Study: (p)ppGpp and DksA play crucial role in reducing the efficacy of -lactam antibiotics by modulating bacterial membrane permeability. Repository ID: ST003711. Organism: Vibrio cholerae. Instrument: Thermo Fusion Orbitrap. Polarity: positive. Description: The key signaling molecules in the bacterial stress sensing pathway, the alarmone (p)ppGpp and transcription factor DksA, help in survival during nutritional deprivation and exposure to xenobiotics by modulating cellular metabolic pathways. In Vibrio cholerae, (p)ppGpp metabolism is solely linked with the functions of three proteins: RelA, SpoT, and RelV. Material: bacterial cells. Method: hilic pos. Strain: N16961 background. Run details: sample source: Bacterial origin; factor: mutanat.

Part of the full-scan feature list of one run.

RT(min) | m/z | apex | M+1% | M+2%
5.44 | 604.468 | 6.7e3 | - | -
5.44 | 490.548 | 6.0e3 | - | -
5.44 | 600.473 | 6.0e3 | - | -
5.44 | 708.351 | 5.8e3 | - | -
5.44 | 74.024 | 5.7e3 | - | -
5.44 | 271.806 | 5.1e3 | - | -
5.44 | 158.981 | 4.5e3 | - | -
5.47 | 284.053 | 2.0e4 | - | -
5.47 | 286.176 | 1.9e4 | - | -
5.47 | 193.998 | 1.7e4 | - | -
5.47 | 119.016 | 1.4e4 | - | -
5.47 | 228.087 | 1.4e4 | - | -
5.47 | 546.509 | 1.3e4 | - | -
5.47 | 130.086 | 1.2e4 | - | -
5.47 | 347.736 | 9.0e3 | - | -
5.47 | 634.418 | 8.7e3 | - | -
5.47 | 98.919 | 8.6e3 | - | -
5.47 | 676.403 | 8.5e3 | - | -
5.47 | 376.678 | 7.3e3 | - | -
5.47 | 267.218 | 6.9e3 | - | -
5.47 | 356.684 | 6.4e3 | - | -
5.47 | 692.377 | 6.3e3 | - | -
5.47 | 423.666 | 4.5e3 | - | -
5.50 | 202.144 | 1.4e4 | - | -
5.50 | 198.087 | 9.9e3 | - | -
5.50 | 154.005 | 9.0e3 | - | -
5.50 | 593.366 | 8.6e3 | - | -
5.50 | 525.281 | 7.8e3 | - | -
5.50 | 722.510 | 5.8e3 | - | -
5.50 | 200.997 | 5.5e3 | - | -
5.50 | 136.043 | 5.2e3 | - | -
5.50 | 318.191 | 4.4e3 | - | -
5.53 | 262.972 | 6.1e4 | - | -
5.53 | 129.102 | 4.4e4 | - | -
5.53 | 300.928 | 4.1e4 | - | -
5.53 | 215.139 | 3.3e4 | - | -
5.53 | 374.860 | 3.0e4 | - | -
5.53 | 284.954 | 2.5e4 | - | -
5.53 | 244.166 | 2.5e4 | - | -
5.53 | 246.998 | 2.0e4 | - | -
5.53 | 165.055 | 2.0e4 | - | -
5.53 | 136.076 | 1.8e4 | - | -
5.53 | 448.793 | 1.8e4 | - | -
5.53 | 268.166 | 1.6e4 | - | -
5.53 | 203.022 | 1.1e4 | - | -
5.53 | 79.990 | 8.6e3 | - | -
5.53 | 183.062 | 7.5e3 | - | -
5.53 | 329.173 | 6.4e3 | - | -
5.53 | 148.039 | 6.3e3 | - | -
5.53 | 309.247 | 5.0e3 | - | -
5.53 | 632.421 | 4.6e3 | - | -
5.56 | 272.247 | 4.0e4 | 40 | -
5.56 | 206.048 | 3.5e4 | - | -
5.56 | 344.266 | 2.6e4 | 17 | -
5.56 | 98.975 | 1.7e4 | - | -
5.56 | 340.271 | 1.3e4 | - | -
5.56 | 393.116 | 8.3e3 | - | -
5.56 | 115.075 | 6.5e3 | - | -
5.56 | 282.279 | 5.3e3 | - | -
5.59 | 175.144 | 3.7e4 | - | -
5.59 | 70.065 | 3.7e4 | - | -
5.59 | 285.014 | 3.7e4 | - | -
5.59 | 322.970 | 2.9e4 | - | -
5.59 | 205.118 | 2.6e4 | - | -
5.59 | 191.982 | 2.3e4 | - | -
5.59 | 162.113 | 2.1e4 | - | -
5.59 | 306.996 | 1.2e4 | - | -
5.59 | 220.154 | 9.2e3 | - | -
5.59 | 377.263 | 7.6e3 | - | -
5.59 | 322.770 | 4.8e3 | - | -
5.59 | 89.060 | 4.7e3 | - | -
5.62 | 159.113 | 4.8e4 | - | -
5.62 | 134.118 | 2.5e4 | - | -
5.62 | 338.982 | 2.2e4 | - | -
5.62 | 99.092 | 2.0e4 | - | -
5.62 | 227.175 | 1.3e4 | - | -
5.62 | 199.001 | 1.0e4 | - | -
5.62 | 376.938 | 8.9e3 | - | -
5.62 | 329.164 | 8.0e3 | - | -
5.62 | 112.979 | 6.5e3 | - | -
5.62 | 125.107 | 5.6e3 | - | -
5.62 | 127.098 | 5.4e3 | - | -
5.62 | 142.086 | 4.9e3 | - | -
5.65 | 165.051 | 5.3e4 | 19 | -
5.65 | 196.952 | 3.4e4 | - | -
5.65 | 204.159 | 1.8e4 | - | -
5.65 | 174.149 | 1.4e4 | - | -
5.65 | 227.223 | 1.4e4 | - | -
5.65 | 320.853 | 1.2e4 | - | -
5.65 | 280.899 | 1.1e4 | - | -
5.65 | 542.650 | 1.0e4 | - | -
5.65 | 332.894 | 8.5e3 | - | -
5.65 | 340.260 | 8.4e3 | - | -
5.65 | 558.624 | 7.5e3 | - | -
5.65 | 151.097 | 6.6e3 | - | -
5.65 | 360.964 | 5.7e3 | - | -
5.65 | 184.181 | 5.5e3 | - | -
5.65 | 450.870 | 5.3e3 | - | -
5.65 | 344.818 | 5.1e3 | - | -
5.65 | 439.640 | 4.9e3 | - | -
5.68 | 174.160 | 5.3e4 | - | -
5.68 | 228.171 | 4.5e4 | - | -
5.68 | 260.897 | 3.3e4 | - | -
5.68 | 294.929 | 3.1e4 | - | -
5.68 | 206.967 | 3.1e4 | - | -
5.68 | 334.829 | 3.0e4 | - | -
5.68 | 296.873 | 2.1e4 | - | -
5.68 | 318.855 | 2.0e4 | - | -
5.68 | 336.827 | 2.0e4 | - | -
5.68 | 210.170 | 1.9e4 | - | -
5.68 | 244.923 | 1.8e4 | - | -
5.68 | 166.134 | 1.7e4 | - | -
5.68 | 408.762 | 1.6e4 | - | -
5.68 | 203.139 | 1.5e4 | - | -
5.68 | 199.039 | 1.4e4 | - | -
5.68 | 301.133 | 1.3e4 | - | -
5.68 | 484.692 | 1.3e4 | - | -
5.68 | 410.759 | 1.3e4 | - | -
5.68 | 394.785 | 1.3e4 | - | -
5.68 | 468.718 | 1.3e4 | - | -
5.68 | 392.788 | 1.3e4 | - | -
5.68 | 466.720 | 1.1e4 | - | -
5.68 | 482.694 | 9.5e3 | - | -
5.68 | 298.871 | 9.4e3 | - | -
5.68 | 224.939 | 8.7e3 | - | -
5.68 | 199.192 | 7.2e3 | - | -
5.68 | 217.107 | 6.6e3 | - | -
5.68 | 486.689 | 6.4e3 | - | -
5.68 | 185.021 | 5.9e3 | - | -
5.68 | 170.129 | 5.4e3 | - | -
5.68 | 127.050 | 4.4e3 | - | -
5.71 | 86.097 | 4.4e4 | - | -
5.71 | 158.092 | 3.6e4 | - | -
5.71 | 296.030 | 1.5e4 | - | -
5.71 | 180.978 | 1.4e4 | - | -
5.71 | 124.024 | 9.2e3 | - | -
5.71 | 270.885 | 8.7e3 | - | -
5.71 | 175.108 | 8.3e3 | - | -
5.71 | 316.920 | 7.0e3 | - | -
5.71 | 143.995 | 6.9e3 | - | -
5.71 | 213.934 | 6.6e3 | - | -
5.71 | 296.928 | 5.4e3 | - | -
5.71 | 186.149 | 5.4e3 | - | -
5.71 | 540.518 | 5.0e3 | - | -
5.71 | 235.921 | 4.8e3 | - | -
5.71 | 221.138 | 4.6e3 | - | -
5.71 | 134.063 | 4.4e3 | - | -
5.74 | 218.943 | 4.4e4 | - | -
5.74 | 262.972 | 3.5e4 | - | -
5.74 | 206.048 | 2.8e4 | - | -
5.74 | 300.928 | 2.7e4 | - | -
5.74 | 120.966 | 2.1e4 | - | -
5.74 | 142.035 | 1.5e4 | - | -
5.74 | 175.133 | 9.7e3 | - | -
5.74 | 278.952 | 8.9e3 | - | -
5.74 | 222.113 | 8.9e3 | - | -
5.74 | 184.046 | 8.2e3 | - | -
5.74 | 220.902 | 8.0e3 | - | -
5.74 | 483.076 | 5.4e3 | - | -
5.74 | 124.923 | 4.8e3 | - | -
5.77 | 314.988 | 1.9e4 | - | -
5.77 | 200.092 | 1.3e4 | - | -
5.77 | 220.941 | 7.5e3 | - | -
5.77 | 388.921 | 7.2e3 | - | -
5.77 | 495.601 | 6.5e3 | - | -
5.77 | 160.181 | 5.7e3 | - | -
5.77 | 264.181 | 5.6e3 | - | -
5.77 | 286.238 | 5.5e3 | - | -
5.77 | 324.741 | 5.4e3 | - | -
5.77 | 474.574 | 5.3e3 | - | -
5.77 | 248.838 | 5.2e3 | - | -
5.77 | 228.818 | 4.9e3 | - | -
5.77 | 132.150 | 4.5e3 | - | -
5.80 | 534.277 | 2.5e4 | - | -
5.80 | 146.165 | 2.3e4 | - | -
5.80 | 229.155 | 1.7e4 | - | -
5.80 | 213.207 | 1.3e4 | - | -
5.80 | 242.795 | 1.3e4 | - | -
5.80 | 244.792 | 1.0e4 | - | -
5.80 | 318.725 | 8.8e3 | - | -
5.80 | 362.192 | 8.3e3 | - | -
5.80 | 246.841 | 8.1e3 | - | -
5.80 | 226.821 | 7.9e3 | - | -
5.80 | 299.014 | 7.8e3 | - | -
5.80 | 129.139 | 7.5e3 | - | -
5.80 | 96.928 | 6.8e3 | - | -
5.80 | 243.134 | 6.1e3 | - | -
5.80 | 384.697 | 5.9e3 | - | -
5.80 | 289.237 | 5.9e3 | - | -
5.80 | 172.908 | 5.5e3 | - | -
5.80 | 392.907 | 5.3e3 | - | -
5.80 | 235.190 | 4.9e3 | - | -
5.80 | 118.094 | 4.8e3 | - | -
5.80 | 250.808 | 4.6e3 | - | -
5.82 | 236.149 | 5.8e4 | - | -
5.82 | 141.114 | 4.4e4 | - | -
5.82 | 209.128 | 2.4e4 | - | -
5.82 | 147.076 | 2.0e4 | - | -
5.82 | 236.915 | 1.7e4 | - | -
5.82 | 274.105 | 1.7e4 | - | -
5.82 | 278.956 | 1.1e4 | - | -
5.82 | 316.727 | 9.4e3 | - | -
5.82 | 260.186 | 8.9e3 | - | -
5.82 | 78.956 | 8.7e3 | - | -
5.82 | 302.751 | 7.6e3 | - | -
5.82 | 202.969 | 6.1e3 | - | -
5.82 | 323.099 | 5.8e3 | - | -
5.82 | 177.007 | 4.8e3 | - | -
5.82 | 218.034 | 4.5e3 | - | -
5.82 | 400.671 | 4.5e3 | - | -
5.85 | 207.098 | 3.2e4 | - | -
5.85 | 160.901 | 2.9e4 | - | -
5.85 | 273.242 | 2.2e4 | - | -
5.85 | 350.327 | 1.8e4 | 23 | -
5.85 | 262.912 | 1.7e4 | - | -
5.85 | 178.873 | 1.6e4 | - | -
5.85 | 216.226 | 1.2e4 | - | -
5.85 | 169.134 | 1.1e4 | - | -
5.85 | 178.951 | 9.1e3 | - | -
5.85 | 410.777 | 6.7e3 | - | -
5.85 | 168.862 | 6.4e3 | - | -
5.85 | 264.253 | 6.0e3 | - | -
5.85 | 300.753 | 5.5e3 | - | -
5.85 | 162.899 | 5.3e3 | - | -
5.85 | 283.009 | 5.3e3 | - | -
5.85 | 158.997 | 5.1e3 | - | -
5.88 | 335.004 | 6.4e4 | - | -
5.88 | 223.119 | 4.4e4 | - | -
5.88 | 372.960 | 2.8e4 | - | -
5.88 | 251.967 | 2.5e4 | - | -
5.88 | 319.030 | 2.4e4 | - | -
5.88 | 336.845 | 1.4e4 | - | -
5.88 | 356.986 | 1.3e4 | - | -
5.88 | 246.938 | 1.2e4 | - | -
5.88 | 542.069 | 1.2e4 | - | -
5.88 | 320.871 | 1.1e4 | - | -
5.88 | 104.992 | 9.9e3 | - | -
5.88 | 224.956 | 8.7e3 | - | -
5.88 | 300.202 | 8.5e3 | - | -
5.88 | 289.923 | 8.3e3 | - | -
5.88 | 137.133 | 7.4e3 | - | -
5.88 | 412.775 | 7.3e3 | - | -
5.88 | 396.801 | 7.3e3 | - | -
5.88 | 338.842 | 6.8e3 | - | -
5.88 | 144.927 | 5.9e3 | - | -
5.88 | 357.240 | 4.9e3 | - | -
5.88 | 376.684 | 4.8e3 | - | -
5.91 | 786.164 | 6.0e4 | - | -
5.91 | 161.092 | 6.0e4 | - | -
5.91 | 139.098 | 4.8e4 | - | -
5.91 | 235.144 | 3.1e4 | - | -
5.91 | 848.089 | 2.5e4 | - | -
5.91 | 245.150 | 1.4e4 | - | -
5.91 | 255.134 | 1.4e4 | - | -
5.91 | 269.150 | 9.3e3 | - | -
5.91 | 191.103 | 9.3e3 | - | -
5.91 | 163.071 | 7.9e3 | - | -
5.91 | 248.186 | 7.9e3 | - | -
5.91 | 279.101 | 7.3e3 | - | -
5.94 | 318.166 | 4.8e4 | - | -
5.94 | 299.100 | 2.8e4 | - | -
5.94 | 394.965 | 1.9e4 | - | -
5.94 | 337.056 | 1.9e4 | - | -
5.94 | 348.177 | 1.9e4 | - | -
5.94 | 430.923 | 1.7e4 | - | -
5.94 | 824.120 | 1.6e4 | - | -
5.94 | 344.091 | 1.4e4 | - | -
5.94 | 356.122 | 1.3e4 | - | -
5.94 | 376.102 | 1.2e4 | - | -
5.94 | 592.094 | 1.1e4 | - | -
5.94 | 432.920 | 1.0e4 | - | -
5.94 | 250.165 | 6.8e3 | - | -
5.94 | 306.300 | 6.5e3 | - | -
5.97 | 210.941 | 5.0e4 | - | -
5.97 | 94.930 | 4.8e4 | - | -
5.97 | 199.157 | 4.0e4 | - | -
5.97 | 359.007 | 3.3e4 | - | -
5.97 | 392.968 | 2.5e4 | - | -
5.97 | 390.988 | 1.8e4 | - | -
5.97 | 397.306 | 1.7e4 | - | -
5.97 | 392.985 | 1.3e4 | - | -
5.97 | 923.210 | 1.2e4 | 82 | -
5.97 | 434.919 | 8.5e3 | - | -
5.97 | 195.113 | 6.6e3 | - | -
5.97 | 409.272 | 5.6e3 | - | -
5.97 | 132.066 | 5.4e3 | - | -
6.00 | 470.047 | 5.7e4 | - | -
6.00 | 673.947 | 4.8e4 | - | -
6.00 | 220.082 | 3.8e4 | - | -
6.00 | 334.161 | 1.2e4 | - | -
6.03 | 625.115 | 6.3e4 | - | -
6.03 | 620.017 | 5.9e4 | - | -
6.03 | 500.058 | 3.7e4 | - | -
6.03 | 630.071 | 3.7e4 | - | -
6.03 | 923.712 | 2.7e4 | - | -
6.03 | 923.462 | 2.4e4 | 88 | -
6.03 | 530.069 | 2.1e4 | - | -
6.03 | 556.025 | 1.9e4 | - | -
6.03 | 192.159 | 1.8e4 | - | -
6.03 | 258.038 | 1.7e4 | - | -
6.03 | 248.077 | 1.4e4 | - | -
6.03 | 371.017 | 1.2e4 | - | -
6.03 | 574.058 | 8.4e3 | - | -
6.06 | 430.963 | 5.8e4 | - | -
6.06 | 300.048 | 5.3e4 | - | -
6.06 | 148.038 | 4.4e4 | - | -
6.06 | 333.061 | 4.2e4 | - | -
6.06 | 355.051 | 4.0e4 | - | -
6.06 | 189.123 | 3.8e4 | - | -
6.06 | 286.032 | 3.6e4 | - | -
6.06 | 375.115 | 3.4e4 | - | -
6.06 | 457.112 | 3.3e4 | - | -
6.06 | 648.272 | 3.1e4 | - | -
6.06 | 410.979 | 3.1e4 | - | -
6.06 | 558.063 | 3.0e4 | - | -
6.06 | 290.135 | 2.4e4 | - | -
6.06 | 590.090 | 2.3e4 | - | -
6.06 | 192.024 | 2.3e4 | - | -
6.06 | 227.034 | 2.1e4 | - | -
6.06 | 559.095 | 2.1e4 | - | -
6.06 | 448.935 | 1.9e4 | - | -
6.06 | 518.069 | 1.9e4 | - | -
6.06 | 712.243 | 1.7e4 | - | -
6.06 | 164.092 | 9.6e3 | - | -
6.06 | 134.081 | 8.8e3 | - | -
6.09 | 339.239 | 6.2e4 | 19 | -
6.09 | 213.027 | 5.7e4 | - | -
6.09 | 132.077 | 4.6e4 | - | -
6.09 | 131.034 | 3.9e4 | - | -
6.09 | 187.108 | 3.0e4 | - | -
6.09 | 212.842 | 2.9e4 | - | -
6.09 | 177.087 | 2.3e4 | - | -
6.09 | 146.081 | 1.9e4 | - | -
6.09 | 332.182 | 1.7e4 | - | -
6.09 | 85.029 | 1.7e4 | - | -
6.09 | 285.145 | 1.6e4 | - | -
6.09 | 277.139 | 1.5e4 | - | -
6.09 | 117.066 | 1.5e4 | - | -
6.09 | 271.090 | 8.9e3 | - | -
6.09 | 100.076 | 8.6e3 | - | -
6.09 | 213.233 | 7.4e3 | - | -
6.09 | 196.868 | 7.1e3 | - | -
6.09 | 248.091 | 6.9e3 | - | -
6.09 | 275.125 | 6.2e3 | - | -
6.09 | 204.160 | 5.7e3 | - | -
6.09 | 614.030 | 5.5e3 | - | -
6.09 | 839.288 | 4.6e3 | - | -
6.12 | 405.010 | 5.4e4 | - | -
6.12 | 605.018 | 5.2e4 | - | -
6.12 | 471.354 | 5.1e4 | - | -
6.12 | 379.064 | 4.1e4 | - | -
6.12 | 157.061 | 3.9e4 | - | -
6.12 | 550.115 | 3.7e4 | - | -
6.12 | 262.103 | 3.3e4 | - | -
6.12 | 480.128 | 3.2e4 | - | -
6.12 | 422.036 | 2.8e4 | - | -
6.12 | 293.150 | 2.8e4 | - | -
6.12 | 159.076 | 2.7e4 | - | -
6.12 | 174.087 | 2.5e4 | - | -
6.12 | 576.074 | 2.4e4 | - | -
6.12 | 469.277 | 2.4e4 | - | -
6.12 | 584.438 | 2.2e4 | - | -
6.12 | 315.109 | 1.6e4 | - | -
6.12 | 604.044 | 1.2e4 | - | -
6.12 | 180.077 | 1.1e4 | - | -
6.12 | 276.253 | 7.6e3 | - | -
6.15 | 689.122 | 6.2e4 | - | -
6.15 | 325.113 | 6.1e4 | - | -
6.15 | 620.100 | 6.0e4 | 21 | -
6.15 | 144.066 | 6.0e4 | - | -
6.15 | 257.186 | 5.2e4 | - | -
6.15 | 343.124 | 3.2e4 | - | -
6.15 | 728.227 | 2.9e4 | 37 | -
6.15 | 276.119 | 2.9e4 | - | -
6.15 | 116.071 | 2.4e4 | - | -
6.15 | 74.060 | 1.8e4 | - | -
6.15 | 349.068 | 1.8e4 | - | -
6.15 | 455.225 | 1.6e4 | - | -
6.15 | 134.045 | 1.5e4 | - | -
6.15 | 808.357 | 1.4e4 | - | -
6.15 | 127.039 | 1.4e4 | - | -
6.15 | 131.118 | 1.3e4 | - | -
6.15 | 213.123 | 1.2e4 | - | -
6.15 | 145.050 | 1.1e4 | - | -
6.15 | 331.054 | 1.0e4 | - | -
6.15 | 97.029 | 1.0e4 | - | -
6.15 | 304.150 | 1.0e4 | - | -
6.15 | 766.183 | 1.0e4 | - | -
6.18 | 245.186 | 6.3e4 | - | -
6.18 | 306.130 | 4.8e4 | - | -
6.18 | 173.092 | 4.6e4 | - | -
6.18 | 621.842 | 3.8e4 | 65 | -
6.18 | 129.066 | 3.8e4 | - | -
6.18 | 455.012 | 3.0e4 | - | -
6.18 | 291.119 | 2.8e4 | - | -
6.18 | 266.088 | 1.9e4 | - | -
6.18 | 658.056 | 1.8e4 | - | -
6.18 | 362.999 | 1.5e4 | - | -
6.18 | 230.150 | 1.4e4 | - | -
6.18 | 439.038 | 1.4e4 | - | -
